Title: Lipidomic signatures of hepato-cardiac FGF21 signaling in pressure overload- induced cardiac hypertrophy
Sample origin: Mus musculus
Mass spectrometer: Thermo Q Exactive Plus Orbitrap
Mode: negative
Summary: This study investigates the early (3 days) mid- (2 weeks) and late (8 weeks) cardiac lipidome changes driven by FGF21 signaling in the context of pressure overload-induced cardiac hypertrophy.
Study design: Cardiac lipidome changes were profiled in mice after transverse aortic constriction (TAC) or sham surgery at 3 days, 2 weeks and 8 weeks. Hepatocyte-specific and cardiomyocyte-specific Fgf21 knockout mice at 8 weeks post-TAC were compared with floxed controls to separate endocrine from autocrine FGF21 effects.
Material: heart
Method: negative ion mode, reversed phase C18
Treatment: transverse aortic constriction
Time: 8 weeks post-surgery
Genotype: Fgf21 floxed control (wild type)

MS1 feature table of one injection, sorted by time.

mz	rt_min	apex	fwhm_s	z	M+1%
307.002	6.02	6.4e4	22	-	-
347.034	6.02	6.3e4	7	-	-
483.045	6.02	6.2e4	6	-	-
822.567	6.03	1.1e5	8	1	60
192.988	6.03	1.0e5	20	-	-
267.007	6.03	9.1e4	6	-	-
291.007	6.03	8.2e4	20	-	-
226.994	6.03	7.1e4	20	-	-
511.040	6.03	6.4e4	15	-	-
401.006	6.03	6.3e4	18	-	-
607.059	6.03	6.2e4	9	-	-
800.546	6.03	5.8e4	7	-	-
998.491	6.04	1.4e5	11	-	-
778.539	6.04	7.7e4	7	-	-
340.860	6.04	7.6e4	6	-	-
720.498	6.04	7.1e4	6	-	-
429.037	6.04	6.1e4	16	-	-
990.554	6.06	1.2e5	7	1	59
219.113	6.06	1.0e5	19	-	-
383.016	6.06	8.0e4	10	-	-
541.031	6.06	6.6e4	19	-	-
192.889	6.07	3.2e5	16	-	-
893.567	6.07	1.4e5	8	-	-
1025.507	6.07	1.3e5	8	1	77
341.858	6.07	9.0e4	9	-	-
341.004	6.07	8.4e4	21	-	-
206.972	6.07	7.7e4	9	-	-
321.018	6.07	6.5e4	15	-	-
944.564	6.07	6.1e4	8	-	-
221.129	6.08	1.2e5	18	-	-
1024.508	6.08	1.0e5	8	-	-
342.855	6.08	1.0e5	9	-	-
465.018	6.08	7.8e4	15	-	-
405.017	6.08	7.3e4	21	-	-
866.548	6.08	7.2e4	7	-	-
230.988	6.08	7.1e4	11	-	-
409.031	6.08	6.9e4	11	-	-
387.027	6.08	6.7e4	19	-	-
268.986	6.08	6.7e4	15	-	-
369.036	6.08	6.6e4	19	-	-
569.024	6.08	6.0e4	18	-	-
355.020	6.09	1.3e5	58	-	-
174.955	6.09	1.0e5	22	-	-
750.509	6.09	8.7e4	11	-	-
812.525	6.09	7.6e4	6	-	-
497.025	6.09	6.4e4	16	-	-
245.004	6.09	5.8e4	4	-	-
763.604	6.10	1.0e5	16	-	-
218.129	6.10	6.7e4	16	-	-
838.561	6.10	6.2e4	15	-	-
843.593	6.11	3.3e5	24	1	71
838.541	6.11	2.0e5	10	1	48
178.856	6.11	8.2e4	13	-	-
559.041	6.11	6.6e4	10	-	-
265.010	6.11	5.9e4	14	-	-
859.588	6.13	4.0e5	22	1	65
212.910	6.13	5.8e4	6	-	-
762.601	6.14	2.3e5	20	-	-
772.531	6.14	9.8e4	4	1	68
176.857	6.14	8.6e4	9	-	-
840.622	6.14	8.4e4	19	-	-
836.580	6.14	7.6e4	11	1	41
245.004	6.14	7.0e4	11	-	-
205.877	6.14	6.3e4	9	-	-
369.000	6.14	6.2e4	19	-	-
246.824	6.15	2.8e5	10	-	-
242.906	6.15	2.1e5	9	-	-
244.823	6.15	2.1e5	10	-	-
243.824	6.15	2.0e5	10	-	-
240.825	6.15	1.8e5	10	-	-
248.826	6.15	1.5e5	7	-	-
199.850	6.15	1.2e5	9	-	-
245.824	6.15	1.2e5	9	-	-
334.855	6.15	1.0e5	9	-	-
216.853	6.15	6.4e4	6	-	-
166.086	6.15	6.1e4	18	-	-
725.642	6.17	2.4e5	32	-	-
210.848	6.17	1.8e5	4	-	-
209.849	6.17	1.7e5	9	-	-
182.855	6.17	1.5e5	11	-	-
201.858	6.17	1.4e5	11	-	-
161.912	6.17	1.1e5	5	-	-
180.855	6.17	1.0e5	12	-	-
335.857	6.17	8.9e4	9	-	-
234.999	6.17	7.7e4	22	-	-
299.016	6.17	7.3e4	10	-	-
279.171	6.17	7.1e4	20	-	-
235.145	6.17	6.2e4	17	-	-
700.493	6.17	6.2e4	5	-	-
194.081	6.17	5.9e4	14	-	-
332.856	6.17	5.8e4	9	-	-
937.454	6.18	3.3e5	7	1	62
186.112	6.18	1.4e5	19	-	-
839.620	6.18	1.3e5	18	-	-
856.512	6.18	1.0e5	7	1	62
193.926	6.18	1.0e5	18	-	-
367.004	6.18	7.8e4	12	-	-
1009.412	6.18	7.3e4	4	1	93
204.878	6.18	6.0e4	9	-	-
206.988	6.18	5.9e4	16	-	-
